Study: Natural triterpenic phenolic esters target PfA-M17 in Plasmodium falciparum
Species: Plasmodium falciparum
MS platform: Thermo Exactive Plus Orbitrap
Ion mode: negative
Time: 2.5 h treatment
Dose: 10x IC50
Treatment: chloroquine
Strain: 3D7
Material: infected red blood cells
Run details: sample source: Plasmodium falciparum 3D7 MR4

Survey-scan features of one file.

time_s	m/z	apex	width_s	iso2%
1181	473.346	4.5e5	3	-
1181	676.487	4.4e5	3	-
1181	356.315	4.3e5	4	-
1181	384.201	4.2e5	3	-
1181	638.545	4.1e5	6	-
1181	641.507	4.0e5	2	-
1181	318.206	3.8e5	6	-
1181	526.493	3.7e5	4	-
1181	694.607	3.7e5	2	-
1181	428.319	3.4e5	4	-
1181	650.543	3.4e5	3	-
1182	627.528	3.0e6	4	-
1182	373.269	2.7e6	7	-
1182	357.310	1.5e6	5	-
1182	349.225	1.4e6	4	-
1182	577.492	7.8e5	3	-
1182	329.206	6.1e5	6	-
1182	642.540	5.1e5	6	-
1182	664.488	5.1e5	5	-
1182	610.548	4.4e5	4	-
1182	710.565	4.1e5	5	-
1182	579.508	3.8e5	3	-
1182	419.253	3.3e5	5	-
1182	336.193	3.2e5	3	-
1182	307.238	3.2e5	7	-
1182	606.518	3.2e5	2	-
1182	392.315	3.2e5	3	-
1182	651.325	3.1e5	3	-
1182	339.227	2.4e6	6	-
1182	439.352	2.3e6	7	-
1182	328.247	1.5e6	7	-
1182	285.217	1.5e6	17	-
1182	421.269	1.3e6	7	-
1182	342.263	1.1e6	7	-
1182	480.342	6.8e5	10	-
1182	581.523	5.6e5	3	-
1182	695.529	4.8e5	2	-
1182	682.498	4.6e5	2	-
1182	333.217	4.4e5	10	-
1182	351.222	3.9e5	3	-
1182	312.236	3.2e5	13	-
1182	681.514	3.1e5	2	-
1183	375.248	9.1e5	9	-
1183	481.362	6.7e5	4	-
1183	569.415	4.1e5	3	-
1183	598.478	4.1e5	2	-
1183	531.399	2.9e6	5	-
1183	499.373	2.2e6	4	-
1183	314.232	2.0e6	6	-
1183	544.431	2.0e6	4	-
1183	389.316	1.1e6	5	-
1183	540.399	8.9e5	5	-
1183	516.399	6.3e5	5	-
1183	528.399	5.2e5	4	-
1183	396.237	5.1e5	47	-
1183	406.279	4.2e5	4	-
1183	495.378	3.8e5	11	-
1183	499.409	3.7e5	3	-
1183	422.301	3.2e5	13	-
1183	413.272	3.1e5	8	-
1184	291.196	2.4e6	4	-
1184	371.253	2.2e6	30	-
1184	485.394	2.1e6	3	-
1184	365.243	2.0e6	13	-
1184	530.415	1.9e6	4	-
1184	335.203	1.8e6	6	-
1184	608.535	1.7e6	4	-
1184	511.373	1.5e6	5	-
1184	459.342	1.3e6	5	-
1184	582.446	9.5e5	11	-
1184	477.352	9.3e5	4	-
1184	542.415	8.2e5	4	-
1184	600.457	7.9e5	5	-
1184	389.300	7.4e5	4	-
1184	546.410	7.3e5	4	-
1184	527.368	6.8e5	7	-
1184	497.394	6.1e5	6	-
1184	554.414	5.7e5	4	-
1184	544.394	5.7e5	3	-
1184	570.446	5.3e5	5	-
1184	510.389	5.3e5	5	-
1184	503.404	5.1e5	3	-
1184	540.436	4.6e5	4	-
1184	348.264	4.0e5	8	-
1184	443.347	3.9e5	6	-
1184	663.504	3.8e5	2	-
1184	538.420	3.7e5	3	-
1184	570.482	3.2e5	2	-
1184	403.279	3.1e5	4	-
1184	344.206	3.1e5	10	-
1185	514.420	1.8e6	4	-
1185	566.451	1.6e6	4	-
1185	501.389	1.5e6	6	-
1185	373.233	1.4e6	5	-
1185	598.441	1.2e6	4	-
1185	515.404	1.1e6	6	-
1185	556.430	9.1e5	4	-
1185	584.462	7.9e5	6	-
1185	527.404	4.7e5	5	-
1185	539.404	3.4e5	11	-
1185	555.399	3.4e5	2	-
1185	543.399	3.2e5	2	-
1185	265.191	3.6e6	5	-
1185	317.199	1.5e6	4	-
1185	365.279	1.1e6	6	-
1185	596.462	1.1e6	4	-
1185	529.383	8.1e5	7	-
1185	319.196	5.1e5	4	-
1185	568.430	5.0e5	8	-
1185	568.467	4.3e5	4	-
1185	424.353	4.3e5	6	-
1185	584.424	3.4e5	3	-
1186	385.269	3.9e6	19	-
1186	508.373	8.2e5	5	-
1186	471.378	8.0e5	10	-
1186	324.253	6.8e5	13	-
1186	401.256	5.5e5	5	-
1186	338.269	5.0e5	5	-
1186	586.477	4.3e5	3	-
1186	594.409	3.2e5	2	-
1186	250.152	7.5e5	4	-
1187	483.378	1.8e6	5	-
1187	487.409	9.3e5	4	-
1187	408.237	3.6e5	7	-
1187	358.278	3.2e5	7	-
1187	564.435	1.8e6	4	-
1187	279.243	6.9e5	4	-
1187	318.170	6.2e5	5	-
1187	400.316	5.0e5	5	-
1187	394.305	4.5e5	6	-
1187	636.455	3.4e5	9	-
1187	426.321	3.4e5	5	-
1187	336.193	3.2e5	8	-
1188	345.238	2.2e6	6	-
1188	457.399	6.3e5	16	-
1188	648.493	4.5e5	5	-
1188	505.363	4.0e5	3	-
1188	592.430	3.9e5	11	-
1188	256.227	3.4e6	6	-
1188	341.195	2.9e6	4	-
1188	262.180	1.8e6	5	-
1188	553.420	1.7e6	4	-
1188	455.383	1.0e6	21	-
1188	650.472	9.9e5	6	-
1188	451.352	8.5e5	6	-
1188	661.549	7.8e5	4	-
1188	337.212	7.5e5	6	-
1188	364.248	6.6e5	26	-
1188	387.234	5.3e5	4	-
1188	608.461	4.6e5	8	-
1188	633.445	4.2e5	6	-
1188	368.290	4.0e5	6	-
1188	654.504	4.0e5	10	-
1188	579.508	3.9e5	6	-
1188	668.483	3.6e5	6	-
1188	381.246	3.4e5	6	-
1188	635.461	3.4e5	5	-
1188	497.357	3.4e5	30	-
1188	455.274	3.1e5	15	-
1188	648.456	3.1e5	9	-
1188	277.191	3.1e5	26	-
1189	370.214	1.8e6	6	33
1189	388.230	1.3e6	4	-
1189	583.430	1.2e6	6	-
1189	577.419	8.6e5	5	-
1189	539.440	8.1e5	4	-
1189	561.388	7.9e5	6	-
1189	535.409	6.9e5	5	-
1189	431.310	6.0e5	15	-
1189	620.460	4.6e5	7	-
1189	618.481	4.2e5	5	-
1189	614.451	4.1e5	3	-
1189	702.503	3.9e5	8	-
1189	292.203	3.9e5	4	-
1189	306.183	3.6e5	4	-
1189	638.471	3.6e5	8	-
1190	422.289	1.5e6	5	-
1190	652.488	1.4e6	5	-
1190	489.367	1.0e6	3	-
1190	619.466	9.0e5	6	-
1190	567.435	8.9e5	5	-
1190	636.493	8.4e5	6	-
1190	325.201	1.0e6	6	-
1190	340.259	5.2e5	5	-
1190	591.435	5.1e5	6	-
1190	638.508	5.0e5	6	-
1190	651.456	4.2e5	3	-
1190	650.508	3.6e5	4	-
1191	256.191	3.7e6	7	-
1191	283.190	1.8e6	5	-
1191	308.222	1.7e6	8	-
1191	369.310	1.7e6	7	-
1191	405.250	7.8e5	8	-
1191	439.279	6.0e5	31	-
1191	555.435	5.1e5	4	-
1191	634.477	2.1e6	4	-
1191	379.258	1.4e6	11	-
1191	346.201	5.8e5	5	-
1191	318.227	3.3e5	4	-
1192	332.185	1.7e6	4	-
